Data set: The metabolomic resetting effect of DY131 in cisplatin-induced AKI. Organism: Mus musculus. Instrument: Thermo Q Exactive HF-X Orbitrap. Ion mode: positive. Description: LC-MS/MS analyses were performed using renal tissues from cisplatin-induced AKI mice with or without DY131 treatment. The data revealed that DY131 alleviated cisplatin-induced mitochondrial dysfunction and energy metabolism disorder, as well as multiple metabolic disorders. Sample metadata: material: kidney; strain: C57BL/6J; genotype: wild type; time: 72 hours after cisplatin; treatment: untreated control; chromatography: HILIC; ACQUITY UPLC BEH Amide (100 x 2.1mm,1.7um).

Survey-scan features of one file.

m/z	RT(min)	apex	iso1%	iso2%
369.3	0.55	7.7e6	-	-
338.3	0.55	6.1e6	-	-
628.6	0.55	1.5e6	48	-
646.6	0.55	1.5e6	52	-
630.6	0.55	7.6e5	49	-
408.3	0.55	7.4e5	-	-
536.5	0.57	9.1e6	-	-
519.5	0.57	5.6e6	-	-
520.5	0.57	4.5e6	-	-
262.3	0.57	1.7e6	21	-
282.3	0.57	1.3e6	21	-
500.5	0.57	7.0e5	-	-
648.6	0.57	6.9e5	-	-
108.1	0.57	5.3e5	-	-
256.3	0.57	4.4e5	-	-
226.2	0.57	4.2e5	16	-
602.6	0.57	3.8e5	-	-
144.1	0.58	2.9e7	7	30
280.3	0.58	1.8e6	22	-
130.1	0.58	4.8e5	13	-
372.2	0.58	4.7e5	25	-
299.3	0.58	4.5e5	-	-
352.3	0.58	4.2e5	-	-
279.2	0.58	3.8e5	-	-
386.3	0.60	4.5e6	34	-
127.1	0.60	5.3e5	-	-
297.3	0.60	4.5e5	-	-
337.3	0.61	4.2e6	-	-
180.1	0.61	3.1e6	-	-
339.3	0.61	2.3e6	25	-
120.1	0.61	1.5e6	-	-
164.1	0.61	1.2e6	-	-
155.1	0.61	5.8e5	-	-
363.3	0.61	5.3e5	-	-
288.3	0.63	3.1e6	-	-
814.6	0.63	2.1e6	-	-
344.3	0.63	1.8e6	-	-
102.1	0.63	1.5e6	-	-
132.1	0.63	1.4e6	-	-
854.6	0.63	1.0e6	45	-
169.1	0.63	8.3e5	-	-
164.0	0.63	6.7e5	-	-
208.2	0.63	5.1e5	-	-
203.1	0.63	3.9e5	-	-
806.6	0.64	1.0e8	51	26
792.6	0.64	9.9e7	49	15
818.6	0.64	1.6e7	51	23
810.6	0.64	1.4e7	50	18
834.6	0.64	1.2e7	55	-
832.6	0.64	7.5e6	46	-
816.6	0.64	7.2e6	53	-
830.6	0.64	5.1e6	50	-
790.6	0.64	4.9e6	48	-
764.6	0.64	3.7e6	46	-
766.6	0.64	2.7e6	45	-
778.6	0.64	2.1e6	63	-
804.5	0.64	2.0e6	-	-
774.5	0.64	2.0e6	42	30
184.1	0.64	1.5e6	-	-
772.5	0.64	8.2e5	-	-
750.5	0.64	7.6e5	-	-
856.6	0.64	4.7e5	-	-
782.6	0.66	3.3e7	49	-
780.5	0.66	2.9e6	-	-
748.5	0.66	1.8e6	53	-
786.6	0.67	6.1e6	46	22
756.6	0.67	1.0e6	-	-
724.5	0.67	9.3e5	55	-
744.6	0.67	8.1e5	48	-
746.6	0.67	8.0e5	47	-
758.6	0.69	1.7e7	43	-
760.6	0.69	7.7e6	38	-
385.3	0.75	4.8e5	27	-
145.0	0.76	1.4e6	-	-
147.0	0.76	5.7e5	-	-
337.3	0.78	3.9e5	-	-
122.1	0.79	1.8e6	-	-
169.1	0.79	1.1e6	12	-
128.1	0.81	4.9e6	7	-
104.1	0.81	2.9e6	4	-
173.1	0.82	6.4e5	-	-
134.1	0.85	1.1e6	-	-
175.1	0.85	8.2e5	-	-
90.1	0.87	2.1e6	3	-
144.1	0.87	6.2e5	-	-
87.1	0.88	5.9e5	-	-
756.6	0.88	5.6e5	-	-
136.1	0.90	4.1e5	-	-
100.1	0.91	5.4e5	-	-
108.1	0.94	4.5e6	5	-
125.1	0.94	2.4e6	14	-
316.3	0.94	8.0e5	-	-
87.1	0.96	6.1e5	-	-
157.1	0.96	4.8e5	-	-
134.1	0.99	7.5e6	5	-
288.3	0.99	2.4e6	15	-
736.6	0.99	5.9e5	-	-
123.1	1.00	4.7e8	7	-
816.6	1.00	3.4e6	-	-
814.6	1.00	1.1e6	-	-
